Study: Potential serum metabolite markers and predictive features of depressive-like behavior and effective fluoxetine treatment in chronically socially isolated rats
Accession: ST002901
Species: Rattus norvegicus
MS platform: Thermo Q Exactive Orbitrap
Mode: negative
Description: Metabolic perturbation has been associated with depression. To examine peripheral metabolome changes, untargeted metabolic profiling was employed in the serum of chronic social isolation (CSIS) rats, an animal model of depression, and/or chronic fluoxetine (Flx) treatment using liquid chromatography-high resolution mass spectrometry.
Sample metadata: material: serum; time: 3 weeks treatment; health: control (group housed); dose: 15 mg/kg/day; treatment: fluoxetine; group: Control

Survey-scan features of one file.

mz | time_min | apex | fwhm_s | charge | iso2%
233.0127 | 3.94 | 4.4e4 | 26 | - | -
231.0683 | 3.94 | 4.3e4 | 36 | - | -
237.0367 | 3.94 | 4.0e4 | 13 | - | -
173.0271 | 3.94 | 3.9e4 | 19 | - | -
122.8955 | 3.94 | 3.4e4 | 13 | - | -
159.8878 | 3.94 | 3.3e4 | 22 | - | -
223.0091 | 3.94 | 3.3e4 | 16 | - | -
197.0461 | 3.94 | 3.2e4 | 13 | - | -
260.0233 | 3.94 | 3.1e4 | 19 | - | -
298.0778 | 3.94 | 2.9e4 | 19 | - | -
174.0417 | 3.94 | 2.8e4 | 23 | - | -
203.0374 | 3.94 | 2.7e4 | 13 | - | -
223.0576 | 3.94 | 2.6e4 | 19 | - | -
420.0784 | 3.94 | 2.5e4 | 16 | - | -
292.0858 | 3.94 | 2.4e4 | 26 | - | -
291.0892 | 3.94 | 2.2e4 | 16 | - | -
307.1397 | 3.94 | 2.1e4 | 16 | - | -
281.0879 | 3.94 | 1.7e4 | 16 | - | -
226.0573 | 3.94 | 1.6e4 | 26 | - | -
218.0675 | 3.94 | 1.4e4 | 36 | - | -
160.9364 | 3.94 | 1.3e4 | 23 | - | -
346.1586 | 3.94 | 1.2e4 | 29 | - | -
131.0474 | 4.00 | 5.1e5 | 13 | - | -
347.0843 | 4.00 | 3.0e5 | 13 | - | -
295.0822 | 4.00 | 1.0e5 | 16 | - | -
245.0475 | 4.00 | 1.0e5 | 33 | - | -
358.0778 | 4.00 | 7.5e4 | 13 | - | -
408.1509 | 4.00 | 6.3e4 | 22 | 1 | -
321.1011 | 4.00 | 6.0e4 | 13 | - | -
124.9853 | 4.00 | 5.8e4 | 22 | - | -
160.0414 | 4.00 | 5.6e4 | 29 | - | -
162.9409 | 4.00 | 5.0e4 | 22 | - | -
312.0570 | 4.00 | 5.0e4 | 16 | - | -
137.0368 | 4.00 | 5.0e4 | 16 | - | -
242.9969 | 4.00 | 4.9e4 | 19 | - | -
210.0261 | 4.00 | 4.7e4 | 13 | 1 | -
372.1774 | 4.00 | 4.3e4 | 19 | - | -
217.0585 | 4.00 | 4.2e4 | 23 | - | -
275.0579 | 4.00 | 4.1e4 | 23 | - | -
263.0941 | 4.00 | 3.3e4 | 10 | - | -
261.0785 | 4.00 | 3.1e4 | 32 | - | -
349.1361 | 4.00 | 2.5e4 | 13 | - | -
114.0209 | 4.00 | 2.4e4 | 32 | - | -
384.0970 | 4.00 | 2.2e4 | 19 | - | -
305.0683 | 4.00 | 2.2e4 | 26 | - | -
107.0514 | 4.00 | 1.9e4 | 39 | - | -
637.3964 | 4.00 | 1.9e4 | 13 | - | -
642.3861 | 4.00 | 1.7e4 | 26 | - | -
251.0039 | 4.00 | 1.4e4 | 33 | - | -
173.0099 | 4.00 | 1.2e4 | 33 | - | -
360.0571 | 4.00 | 1.2e4 | 19 | - | -
297.0614 | 4.00 | 1.0e4 | 36 | - | -
220.0630 | 4.00 | 8.6e3 | 19 | - | -
239.9975 | 4.05 | 2.3e5 | 29 | 1 | -
286.1407 | 4.05 | 1.2e5 | 16 | 1 | -
233.0840 | 4.05 | 9.3e4 | 13 | - | -
277.0559 | 4.05 | 5.7e4 | 16 | - | -
250.0756 | 4.05 | 4.9e4 | 19 | - | -
195.9066 | 4.05 | 3.4e4 | 19 | - | -
61.9923 | 4.05 | 2.6e4 | 16 | - | -
135.0304 | 4.05 | 2.4e4 | 49 | - | -
89.0074 | 4.05 | 2.3e4 | 29 | - | -
158.0468 | 4.05 | 1.9e4 | 33 | - | -
307.0664 | 4.05 | 1.9e4 | 22 | - | -
156.0062 | 4.05 | 1.2e4 | 29 | - | -
111.0214 | 4.05 | 1.2e4 | 49 | - | -
858.5222 | 4.05 | 9.9e3 | 16 | - | -
62.9853 | 4.10 | 1.4e5 | 23 | - | -
115.9221 | 4.10 | 1.1e5 | 29 | - | -
161.9146 | 4.10 | 1.0e5 | 23 | - | -
242.0343 | 4.10 | 7.4e4 | 13 | - | -
245.8947 | 4.10 | 4.6e4 | 22 | - | -
103.9213 | 4.10 | 4.1e4 | 19 | - | -
225.0444 | 4.10 | 3.9e4 | 16 | - | -
239.0524 | 4.10 | 3.0e4 | 19 | - | -
186.9066 | 4.10 | 2.2e4 | 16 | - | -
180.0129 | 4.10 | 2.2e4 | 19 | - | -
468.2081 | 4.10 | 1.9e4 | 23 | - | -
176.0031 | 4.10 | 1.8e4 | 16 | - | -
116.9221 | 4.10 | 1.5e4 | 42 | - | -
161.0022 | 4.10 | 1.2e4 | 13 | - | -
324.9741 | 4.10 | 9.4e3 | 13 | - | -
346.0778 | 4.16 | 5.4e5 | 13 | - | -
220.0466 | 4.16 | 3.1e5 | 30 | 1 | -
243.8993 | 4.16 | 1.1e5 | 22 | - | -
583.2672 | 4.16 | 6.6e4 | 32 | - | -
181.9961 | 4.16 | 5.9e4 | 16 | - | -
157.0151 | 4.16 | 5.1e4 | 23 | - | -
260.0022 | 4.16 | 2.8e4 | 19 | - | -
291.0179 | 4.16 | 2.0e4 | 13 | - | -
154.0157 | 4.16 | 2.0e4 | 39 | - | -
225.0082 | 4.16 | 1.9e4 | 13 | - | -
368.0600 | 4.16 | 1.6e4 | 16 | - | -
241.9769 | 4.21 | 2.7e5 | 13 | - | -
255.0181 | 4.21 | 1.3e5 | 16 | - | -
132.0467 | 4.21 | 9.8e4 | 16 | - | -
296.9797 | 4.21 | 9.8e4 | 13 | - | -
333.0284 | 4.21 | 6.6e4 | 13 | - | -
375.0869 | 4.21 | 5.6e4 | 13 | - | -
693.3471 | 4.21 | 4.9e4 | 23 | - | -
222.9923 | 4.21 | 4.8e4 | 13 | - | -
435.0755 | 4.21 | 4.0e4 | 13 | - | -
343.9692 | 4.21 | 3.9e4 | 13 | - | -
162.0206 | 4.21 | 2.6e4 | 10 | - | -
91.9743 | 4.21 | 2.2e4 | 53 | - | -
381.0995 | 4.21 | 1.9e4 | 16 | - | -
172.0625 | 4.21 | 1.8e4 | 27 | - | -
303.0528 | 4.21 | 1.6e4 | 33 | - | -
92.9755 | 4.21 | 1.4e4 | 42 | - | -
366.0679 | 4.21 | 1.4e4 | 19 | - | -
89.0383 | 4.21 | 1.3e4 | 27 | - | -
186.9151 | 4.21 | 1.0e4 | 23 | - | -
130.0885 | 4.21 | 9.0e3 | 29 | - | -
178.9782 | 4.21 | 8.9e3 | 20 | - | -
91.0043 | 4.27 | 3.3e5 | 30 | - | -
135.0464 | 4.27 | 2.5e5 | 20 | 1 | -
179.0358 | 4.27 | 2.5e5 | 23 | 1 | -
306.1013 | 4.27 | 4.9e4 | 16 | - | -
609.3645 | 4.27 | 4.0e4 | 20 | - | -
336.1488 | 4.27 | 2.4e4 | 26 | - | -
114.0257 | 4.27 | 1.4e4 | 43 | - | -
130.0238 | 4.27 | 1.3e4 | 33 | - | -
215.0679 | 4.27 | 1.3e4 | 17 | - | -
117.0207 | 4.32 | 5.8e5 | 23 | - | -
133.0518 | 4.32 | 1.2e5 | 20 | - | -
185.0229 | 4.32 | 1.1e5 | 23 | - | -
151.0081 | 4.32 | 4.6e4 | 23 | - | -
273.0422 | 4.32 | 3.6e4 | 56 | - | -
187.0200 | 4.32 | 3.2e4 | 13 | - | -
173.9874 | 4.32 | 2.7e4 | 17 | - | -
198.0415 | 4.32 | 2.3e4 | 13 | - | -
391.2256 | 4.32 | 9.6e3 | 17 | - | -
512.2683 | 4.38 | 2.8e5 | 17 | 1 | -
155.0031 | 4.38 | 1.6e5 | 17 | - | -
145.0783 | 4.38 | 1.4e5 | 20 | - | -
142.0520 | 4.38 | 1.0e5 | 20 | - | -
303.0720 | 4.38 | 7.5e4 | 27 | 1 | -
251.0860 | 4.38 | 6.4e4 | 13 | - | -
140.0113 | 4.38 | 5.7e4 | 17 | - | -
231.0988 | 4.38 | 4.5e4 | 17 | - | -
716.2789 | 4.38 | 4.1e4 | 17 | - | -
138.0320 | 4.38 | 3.4e4 | 30 | - | -
317.0697 | 4.38 | 3.2e4 | 17 | - | -
377.1452 | 4.38 | 2.6e4 | 20 | - | -
119.0403 | 4.38 | 2.1e4 | 24 | - | -
119.0320 | 4.38 | 2.1e4 | 13 | - | -
186.0419 | 4.38 | 1.2e4 | 13 | - | -
140.9698 | 4.38 | 9.7e3 | 13 | - | -
405.2127 | 4.43 | 3.5e4 | 30 | 1 | -
287.0902 | 4.43 | 3.3e4 | 13 | - | -
245.1141 | 4.43 | 3.2e4 | 17 | - | -
398.1008 | 4.43 | 2.1e4 | 27 | - | -
390.0677 | 4.49 | 2.7e5 | 17 | 1 | -
711.3002 | 4.49 | 1.9e5 | 17 | 1 | -
227.9976 | 4.49 | 1.9e5 | 20 | - | -
151.0410 | 4.49 | 9.7e4 | 17 | - | -
297.1188 | 4.49 | 9.4e4 | 17 | - | -
363.0488 | 4.49 | 9.3e4 | 17 | - | -
503.1040 | 4.49 | 6.2e4 | 17 | 1 | -
335.1347 | 4.49 | 5.8e4 | 20 | - | -
545.0603 | 4.49 | 4.1e4 | 10 | - | -
425.0897 | 4.49 | 3.7e4 | 14 | - | -
447.1149 | 4.49 | 3.7e4 | 14 | - | -
655.1514 | 4.49 | 3.6e4 | 14 | - | -
365.0459 | 4.49 | 3.5e4 | 14 | - | -
725.2781 | 4.49 | 2.7e4 | 14 | - | -
410.0158 | 4.49 | 1.7e4 | 13 | - | -
124.9727 | 4.49 | 1.3e4 | 33 | - | -
105.0204 | 4.55 | 3.7e5 | 13 | - | -
89.0223 | 4.55 | 2.6e5 | 40 | - | -
176.0573 | 4.55 | 1.4e5 | 20 | - | -
496.2735 | 4.55 | 1.3e5 | 40 | 1 | -
303.0178 | 4.55 | 1.2e5 | 20 | - | -
246.0077 | 4.55 | 9.5e4 | 20 | - | -
166.0519 | 4.55 | 5.9e4 | 63 | - | -
225.9856 | 4.55 | 4.6e4 | 14 | - | -
253.0928 | 4.55 | 2.0e4 | 40 | - | -
118.0060 | 4.55 | 1.8e4 | 53 | - | -
451.0545 | 4.55 | 1.7e4 | 17 | - | -
86.0001 | 4.60 | 2.7e5 | 59 | - | -
239.0775 | 4.60 | 8.0e4 | 20 | - | -
548.1446 | 4.60 | 6.9e4 | 13 | - | -
80.9655 | 4.60 | 6.7e4 | 13 | - | -
188.9503 | 4.60 | 6.4e4 | 156 | - | -
447.9969 | 4.60 | 6.2e4 | 33 | - | -
79.9547 | 4.60 | 6.0e4 | 13 | - | -
229.0486 | 4.60 | 5.5e4 | 13 | - | -
60.0110 | 4.60 | 4.7e4 | 13 | - | -
389.0659 | 4.60 | 3.9e4 | 17 | - | -
581.3330 | 4.60 | 3.8e4 | 23 | - | -
794.3428 | 4.60 | 3.6e4 | 20 | - | -
407.0287 | 4.60 | 3.3e4 | 13 | - | -
145.0153 | 4.60 | 3.2e4 | 23 | - | -
211.9654 | 4.60 | 3.2e4 | 17 | - | -
181.0186 | 4.60 | 2.3e4 | 13 | - | -
444.1079 | 4.60 | 2.2e4 | 13 | - | -
433.0553 | 4.60 | 2.0e4 | 13 | - | -
271.9576 | 4.60 | 1.8e4 | 27 | - | -
89.0070 | 4.60 | 1.6e4 | 63 | - | -
276.0180 | 4.60 | 1.4e4 | 23 | - | -
